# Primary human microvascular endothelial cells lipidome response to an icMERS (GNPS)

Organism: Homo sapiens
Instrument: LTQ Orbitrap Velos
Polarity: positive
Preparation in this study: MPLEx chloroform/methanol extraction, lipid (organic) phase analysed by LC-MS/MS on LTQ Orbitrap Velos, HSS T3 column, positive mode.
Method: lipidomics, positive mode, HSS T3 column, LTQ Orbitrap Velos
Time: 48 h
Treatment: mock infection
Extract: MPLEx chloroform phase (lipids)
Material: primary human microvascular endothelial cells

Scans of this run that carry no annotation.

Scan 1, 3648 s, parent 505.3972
97.107; I=2
109.122; I=9
123.135; I=7
125.126; I=6
127.165; I=3
151.194; I=11
165.203; I=6
167.160; I=3
179.221; I=6
193.176; I=10
197.242; I=3
211.145; I=3
221.254; I=3
225.234; I=3
239.260; I=4
249.249; I=3
253.191; I=3
263.322; I=4
277.335; I=2
281.157; I=6
295.324; I=4
337.406; I=8
365.355; I=6
379.398; I=8
389.429; I=3
407.455; I=7
421.436; I=6
429.518; I=3
431.516; I=2
446.512; I=3
447.499; I=5
448.665; I=2
449.428; I=6
459.500; I=4
469.477; I=10
487.574; I=100

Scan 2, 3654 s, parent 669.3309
283.246; I=85
284.263; I=18
295.249; I=30
311.314; I=100
312.263; I=24
313.247; I=2
339.407; I=6
340.045; I=7
387.396; I=2
529.443; I=2
538.737; I=4
557.486; I=2
585.428; I=3
611.440; I=4
612.460; I=13
613.442; I=26
623.571; I=3
632.804; I=3
633.773; I=4
650.681; I=28
651.630; I=52
652.344; I=32

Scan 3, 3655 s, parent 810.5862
184.084; I=46
440.506; I=9
627.612; I=5
669.640; I=100
750.619; I=5
751.620; I=39
792.780; I=3
793.639; I=2

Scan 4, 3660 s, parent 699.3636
305.359; I=13
306.285; I=7
323.385; I=67
324.326; I=30
325.393; I=26
340.110; I=6
341.219; I=6
342.059; I=12
363.296; I=5
391.301; I=4
419.355; I=6
426.347; I=10
440.433; I=5
453.412; I=10
454.472; I=8
468.455; I=4
475.295; I=24
516.848; I=3
524.543; I=6
552.551; I=4
554.683; I=7
568.688; I=26
585.055; I=4
597.740; I=11
629.873; I=5
640.726; I=12
641.732; I=17
642.595; I=4
655.977; I=4
663.749; I=7
664.741; I=5
667.876; I=4
671.775; I=5
680.488; I=15
681.655; I=87
682.477; I=100

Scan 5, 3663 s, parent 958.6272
115.075; I=8
123.955; I=6
156.865; I=7
184.073; I=34
197.192; I=6
264.268; I=9
265.270; I=11
271.004; I=6
309.277; I=79
311.293; I=100
316.143; I=7
370.402; I=11
381.174; I=7
569.431; I=7
615.285; I=7
740.818; I=7
828.485; I=6
863.419; I=7

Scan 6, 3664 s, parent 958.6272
311.375; I=63
376.364; I=7
549.503; I=8
596.629; I=6
613.699; I=6
614.882; I=7
615.748; I=11
629.738; I=8
633.787; I=7
637.670; I=7
667.630; I=15
675.979; I=7
685.602; I=11
690.659; I=7
722.747; I=5
767.846; I=6
782.836; I=7
787.867; I=6
827.511; I=9
840.865; I=10
841.818; I=100
845.762; I=8
846.902; I=6
899.005; I=6
899.990; I=10
900.948; I=19
901.995; I=7
905.269; I=7
906.000; I=6
922.327; I=5
922.993; I=8
923.900; I=17
926.878; I=8
940.336; I=23
941.017; I=42
941.904; I=33

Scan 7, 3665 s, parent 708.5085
95.085; I=3
109.101; I=4
111.117; I=2
123.116; I=4
184.073; I=4
185.075; I=3
292.200; I=2
344.229; I=2
439.202; I=3
440.209; I=3
471.182; I=3
495.264; I=29
496.267; I=64
551.326; I=33
552.330; I=100
597.445; I=4
607.391; I=12
608.392; I=77
653.514; I=2
664.454; I=29

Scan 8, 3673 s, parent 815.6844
184.027; I=100
185.043; I=25
186.073; I=7
630.617; I=4
797.730; I=27

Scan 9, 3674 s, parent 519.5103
95.085; I=65
97.101; I=46
107.085; I=12
109.101; I=98
111.116; I=46
113.059; I=23
121.101; I=18
123.116; I=100
125.132; I=22
135.116; I=13
137.096; I=17
137.132; I=98
141.091; I=24
149.132; I=15
151.111; I=17
151.148; I=48
155.106; I=16
163.148; I=16
165.127; I=25
165.163; I=40
179.143; I=22
179.179; I=31
183.137; I=52
189.163; I=14
193.158; I=17
193.195; I=15
197.153; I=15
207.174; I=24
207.210; I=12
221.189; I=16
235.205; I=13
249.221; I=18
263.236; I=11
291.268; I=13
483.491; I=12
501.501; I=38

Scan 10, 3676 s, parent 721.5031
184.109; I=100
185.133; I=10
217.203; I=5
231.147; I=4
307.941; I=4
335.364; I=3
371.225; I=13
380.676; I=3
418.353; I=3
465.478; I=2
518.604; I=3
519.596; I=4
550.528; I=3
558.274; I=3
580.709; I=6
591.700; I=4
595.565; I=11
597.905; I=4
609.259; I=3
620.744; I=4
623.322; I=3
634.612; I=3
658.488; I=3
661.959; I=15
663.631; I=23
664.658; I=5
665.510; I=10
667.915; I=5
674.670; I=10
675.609; I=3
676.776; I=8
686.193; I=7
702.755; I=5
703.730; I=25
704.858; I=17
707.045; I=3

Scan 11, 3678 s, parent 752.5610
93.069; I=3
95.085; I=7
97.101; I=3
107.085; I=3
119.085; I=5
120.965; I=16
121.100; I=5
129.054; I=3
131.085; I=3
135.116; I=4
145.997; I=6
147.117; I=3
164.008; I=50
184.073; I=61
185.076; I=25
186.077; I=23
187.080; I=5
203.179; I=8
250.251; I=4
269.226; I=4
279.267; I=7
294.317; I=5
307.299; I=7
343.897; I=2
361.272; I=70
363.283; I=4
364.259; I=5
389.303; I=33
392.291; I=20
441.237; I=7
469.268; I=5
589.554; I=21
611.535; I=15
696.553; I=6
709.512; I=100
731.030; I=2

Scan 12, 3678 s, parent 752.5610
184.103; I=4
186.053; I=4
361.333; I=19
363.408; I=2
364.298; I=16
386.280; I=3
389.376; I=9
390.450; I=5
392.305; I=86
393.004; I=3
414.374; I=5
572.564; I=3
589.712; I=3
611.594; I=7
628.683; I=2
629.614; I=3
665.601; I=2
695.766; I=2
696.645; I=9
709.589; I=100
734.614; I=19
735.636; I=3

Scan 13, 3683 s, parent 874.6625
184.060; I=100
564.470; I=3
689.786; I=27
733.748; I=26
814.814; I=2
815.757; I=6
856.874; I=2

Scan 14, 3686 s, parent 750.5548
184.043; I=100
185.088; I=27
186.062; I=10
361.369; I=3
364.336; I=5
390.380; I=15
451.352; I=3
609.639; I=3
626.662; I=29
732.764; I=6
733.801; I=2

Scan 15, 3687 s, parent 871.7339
184.035; I=3
310.306; I=2
340.116; I=2
633.448; I=2
647.621; I=2
659.930; I=3
683.787; I=2
685.029; I=4
685.817; I=15
686.751; I=96
688.756; I=20
689.705; I=10
705.797; I=2
756.823; I=2
786.659; I=2
801.896; I=3
808.051; I=4
811.763; I=12
812.701; I=100
813.705; I=69
814.989; I=2
815.880; I=7
816.732; I=2
826.023; I=2
828.014; I=3
828.759; I=3
835.928; I=3
840.729; I=3
853.892; I=29
854.785; I=7
863.277; I=2
865.872; I=3

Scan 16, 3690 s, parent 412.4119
338.397; I=10
384.408; I=96
385.374; I=3
412.410; I=100

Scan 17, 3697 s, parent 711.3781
319.357; I=26
336.720; I=5
337.360; I=100
339.967; I=29
342.403; I=3
565.652; I=3
587.717; I=5
655.508; I=13
692.642; I=9
693.802; I=41
694.422; I=64

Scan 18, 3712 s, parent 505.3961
109.083; I=8
111.137; I=3
123.144; I=9
125.169; I=5
127.141; I=3
135.174; I=2
137.115; I=7
151.146; I=13
153.133; I=3
165.186; I=4
167.202; I=2
169.158; I=2
179.192; I=5
207.258; I=4
211.257; I=3
235.160; I=4
253.113; I=2
267.251; I=3
281.272; I=2
351.404; I=4
379.420; I=3
393.355; I=3
403.478; I=4
417.474; I=2
421.389; I=5
447.475; I=6
486.551; I=8
487.513; I=100
488.483; I=4

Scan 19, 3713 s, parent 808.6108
91.054; I=5
93.069; I=3
95.085; I=5
97.101; I=3
105.069; I=4
107.085; I=4
109.101; I=4
117.069; I=3
119.085; I=7
121.101; I=4
129.054; I=5
131.085; I=4
133.101; I=5
157.101; I=3
184.073; I=100
203.179; I=9
204.182; I=6
269.225; I=4
270.229; I=4
348.362; I=3
349.365; I=5
361.272; I=41
362.276; I=64
363.279; I=36
387.288; I=5
388.291; I=9
389.295; I=6
393.293; I=3
415.319; I=5
416.322; I=12
417.325; I=8
446.337; I=13
447.341; I=22
448.344; I=15
625.514; I=3
667.600; I=13

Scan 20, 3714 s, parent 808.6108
184.084; I=6
361.312; I=10
362.323; I=15
363.378; I=7
388.340; I=2
392.330; I=8
393.313; I=11
394.352; I=4
415.359; I=2
416.360; I=5
417.350; I=3
420.375; I=5
421.380; I=7
422.431; I=4
446.387; I=56
447.387; I=100
448.366; I=55
666.706; I=2
667.686; I=42
749.609; I=6
789.673; I=9
790.704; I=30

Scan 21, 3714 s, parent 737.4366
184.145; I=8
263.280; I=3
322.032; I=15
323.105; I=8
324.026; I=17
361.432; I=43
378.779; I=11
379.418; I=85
380.400; I=45
381.406; I=60
466.660; I=2
591.726; I=8
604.658; I=2
612.780; I=5
613.760; I=12
658.726; I=3
663.627; I=2
677.690; I=2
679.078; I=2
679.772; I=3
681.605; I=10
702.657; I=2
718.847; I=16
719.757; I=38
720.474; I=100

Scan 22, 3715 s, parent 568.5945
97.101; I=2
111.116; I=1
267.267; I=10
268.271; I=11
269.274; I=2
272.294; I=1
282.314; I=1
296.330; I=3
300.325; I=47
301.328; I=2
312.325; I=2
328.356; I=1
549.578; I=1
550.590; I=3
568.599; I=100

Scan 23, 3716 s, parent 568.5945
267.326; I=28
268.309; I=30
269.284; I=4
272.326; I=2
300.368; I=100
301.360; I=7
328.398; I=2
549.645; I=9
550.649; I=15
551.604; I=3

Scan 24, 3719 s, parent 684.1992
147.065; I=8
149.044; I=28
167.055; I=3
207.032; I=10
221.084; I=45
223.063; I=6
225.042; I=25
239.094; I=14
266.998; I=9
281.050; I=17
285.009; I=17
295.102; I=3
299.061; I=13
324.984; I=2
341.016; I=100
355.069; I=66
359.027; I=74
400.983; I=17
415.035; I=4
418.993; I=5
429.087; I=39
475.001; I=7
489.052; I=2

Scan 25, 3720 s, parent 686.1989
147.065; I=17
149.044; I=52
151.041; I=12
207.032; I=15
221.083; I=73
222.084; I=17
223.079; I=24
225.042; I=48
226.043; I=9
227.038; I=15
239.094; I=21
266.998; I=12
281.050; I=24
282.051; I=9
283.047; I=11
285.008; I=23
286.009; I=8
287.006; I=13
299.060; I=17
301.057; I=12
341.016; I=100
342.017; I=53
343.014; I=98
355.069; I=60
356.069; I=36
357.066; I=72
359.027; I=72
360.028; I=39
361.024; I=84
400.982; I=11
401.983; I=9
402.980; I=19
429.086; I=27
430.089; I=20
431.085; I=59
477.000; I=15

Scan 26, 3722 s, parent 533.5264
95.085; I=55
97.100; I=42
109.064; I=15
109.101; I=100
111.080; I=16
111.116; I=33
113.059; I=92
121.101; I=22
123.080; I=25
123.116; I=96
125.132; I=21
127.075; I=29
135.116; I=15
137.095; I=34
137.132; I=84
141.090; I=23
149.132; I=17
151.111; I=29
151.147; I=67
155.106; I=44
165.127; I=20
165.163; I=34
169.122; I=21
179.142; I=27
179.179; I=24
183.137; I=20
193.158; I=21
193.194; I=22
197.153; I=23
207.174; I=14
211.168; I=13
221.189; I=16
225.184; I=13
263.235; I=13
515.516; I=28
533.523; I=83

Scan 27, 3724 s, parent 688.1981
147.065; I=11
149.044; I=43
151.041; I=16
207.032; I=10
221.084; I=39
222.084; I=22
223.080; I=35
225.043; I=27
226.042; I=13
227.039; I=24
239.094; I=14
281.051; I=12
283.047; I=16
287.005; I=14
301.058; I=12
341.016; I=32
342.017; I=37
343.014; I=100
344.014; I=43
345.012; I=36
355.069; I=22
356.069; I=23
357.066; I=69
358.066; I=27
359.036; I=30
359.056; I=30
360.027; I=31
361.025; I=80
362.025; I=35
363.022; I=28
402.980; I=16
404.980; I=11
430.088; I=10
431.086; I=38
432.085; I=19
433.084; I=29

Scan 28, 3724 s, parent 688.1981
223.104; I=2
255.267; I=12
283.256; I=15
311.361; I=16
341.130; I=4
342.112; I=6
343.071; I=13
344.027; I=5
345.037; I=5
355.118; I=6
356.091; I=7
357.107; I=18
358.119; I=8
359.112; I=9
429.121; I=14
430.161; I=23
431.162; I=100
432.138; I=58
433.127; I=77
447.183; I=3
448.095; I=2
449.124; I=3
655.116; I=3
669.739; I=10
670.920; I=14
671.648; I=20

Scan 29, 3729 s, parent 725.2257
333.289; I=11
349.399; I=14
350.712; I=7
351.401; I=24
361.302; I=22
362.353; I=15
364.280; I=97
365.271; I=54
425.376; I=12
426.467; I=6
451.368; I=10
452.455; I=12
453.436; I=5
454.464; I=6
459.398; I=6
515.520; I=7
577.632; I=21
578.737; I=19
594.664; I=6
601.775; I=6
603.644; I=7
608.826; I=5
613.512; I=7
627.730; I=7
637.698; I=5
666.564; I=10
667.933; I=7
668.756; I=27
669.602; I=93
681.691; I=6
688.713; I=5
689.764; I=8
690.873; I=4
706.803; I=42
707.714; I=100
708.515; I=26

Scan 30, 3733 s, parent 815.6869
184.069; I=100
185.093; I=22
186.097; I=8
630.624; I=19
797.760; I=26

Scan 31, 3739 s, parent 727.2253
289.048; I=4
363.168; I=8
364.309; I=18
365.353; I=9
417.995; I=3
419.352; I=26
439.410; I=7
440.353; I=5
453.399; I=9
454.338; I=12
460.384; I=5
467.451; I=11
468.486; I=9
475.305; I=50
476.489; I=4
482.526; I=5
517.263; I=6
524.656; I=3
537.748; I=4
538.674; I=8
596.763; I=12
615.581; I=8
625.682; I=3
628.588; I=4
639.745; I=14
650.918; I=7
667.793; I=9
668.887; I=5
669.750; I=60
670.617; I=28
671.628; I=16
681.721; I=7
690.855; I=5
691.946; I=7
708.897; I=35
709.790; I=100

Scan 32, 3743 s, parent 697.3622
311.293; I=100
312.297; I=20

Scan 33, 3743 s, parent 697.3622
305.322; I=3
311.302; I=100
312.322; I=20
323.309; I=14
340.076; I=5
386.424; I=2
641.477; I=5
678.696; I=4
679.777; I=11
680.480; I=9

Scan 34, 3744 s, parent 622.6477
339.298; I=4
340.356; I=5
530.632; I=3
548.512; I=2
559.668; I=4
562.622; I=2
564.622; I=22
565.482; I=7
566.363; I=68
567.409; I=5
576.796; I=3
577.628; I=2
586.651; I=3
587.598; I=8
604.055; I=7
604.706; I=72
605.676; I=100

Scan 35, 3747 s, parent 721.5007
184.081; I=100
185.026; I=11
336.073; I=10
351.360; I=3
366.423; I=19
380.099; I=3
465.464; I=3
579.803; I=4
580.717; I=21
590.936; I=4
591.655; I=4
592.642; I=7
634.742; I=3
645.626; I=2
657.875; I=2
658.825; I=6
660.968; I=4
661.910; I=3
662.715; I=2
663.685; I=4
665.060; I=3
665.753; I=10
675.765; I=10
676.724; I=14
685.759; I=7
686.748; I=18
693.761; I=3
702.827; I=14
703.759; I=43
704.719; I=40

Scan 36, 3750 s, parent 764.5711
184.044; I=20
185.157; I=5
255.201; I=8
256.284; I=5
266.251; I=3
294.309; I=4
465.315; I=5
467.375; I=56
491.354; I=100
493.370; I=5
575.491; I=43
579.518; I=25
729.636; I=10
745.839; I=2
746.751; I=9
747.685; I=20

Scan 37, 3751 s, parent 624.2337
147.065; I=11
149.044; I=34
167.055; I=4
207.032; I=19
209.011; I=4
221.084; I=100
225.042; I=55
239.094; I=32
281.050; I=30
295.102; I=35
299.061; I=22
313.113; I=4
341.017; I=3
355.069; I=8
359.028; I=2
369.121; I=12

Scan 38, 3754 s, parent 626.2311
147.065; I=10
149.044; I=34
151.041; I=7
167.055; I=5
207.032; I=15
209.028; I=5
221.084; I=100
222.085; I=28
223.080; I=41
225.042; I=43
226.043; I=11
227.039; I=17
239.094; I=29
240.095; I=8
241.091; I=14
255.231; I=7
258.051; I=5
281.050; I=18
282.050; I=8
283.047; I=13
283.262; I=21
295.102; I=42
296.103; I=18
297.100; I=36
299.061; I=16
300.061; I=6
301.058; I=12
311.293; I=6
315.110; I=4
342.299; I=6
357.068; I=6
369.121; I=13
370.122; I=8
370.330; I=15
371.119; I=24
398.363; I=6

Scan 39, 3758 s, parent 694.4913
239.274; I=4
307.302; I=13
309.284; I=23
311.351; I=12
323.333; I=7
338.337; I=4
340.346; I=7
352.414; I=5
356.393; I=24
370.419; I=5
538.648; I=6
545.327; I=5
551.531; I=4
563.603; I=4
589.813; I=5
599.767; I=7
607.628; I=5
617.712; I=10
620.683; I=17
631.665; I=17
634.166; I=8
634.830; I=42
635.933; I=5
636.741; I=12
637.595; I=4
638.563; I=21
639.550; I=7
641.742; I=7
648.576; I=9
649.708; I=11
658.947; I=15
659.687; I=30
662.767; I=5
675.758; I=15
676.751; I=97
677.625; I=100

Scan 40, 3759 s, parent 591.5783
151.171; I=4
193.237; I=2
237.257; I=2
251.247; I=4
265.170; I=4
279.314; I=3
307.268; I=6
309.242; I=8
321.360; I=3
325.400; I=3
335.306; I=3
349.351; I=3
363.389; I=4
377.422; I=2
396.392; I=5
405.447; I=4
433.488; I=3
447.471; I=3
475.574; I=2
489.522; I=2
517.590; I=4
531.633; I=3
533.555; I=4
535.540; I=100
536.416; I=4
545.615; I=14
555.712; I=7
559.530; I=2
573.577; I=84
574.608; I=12
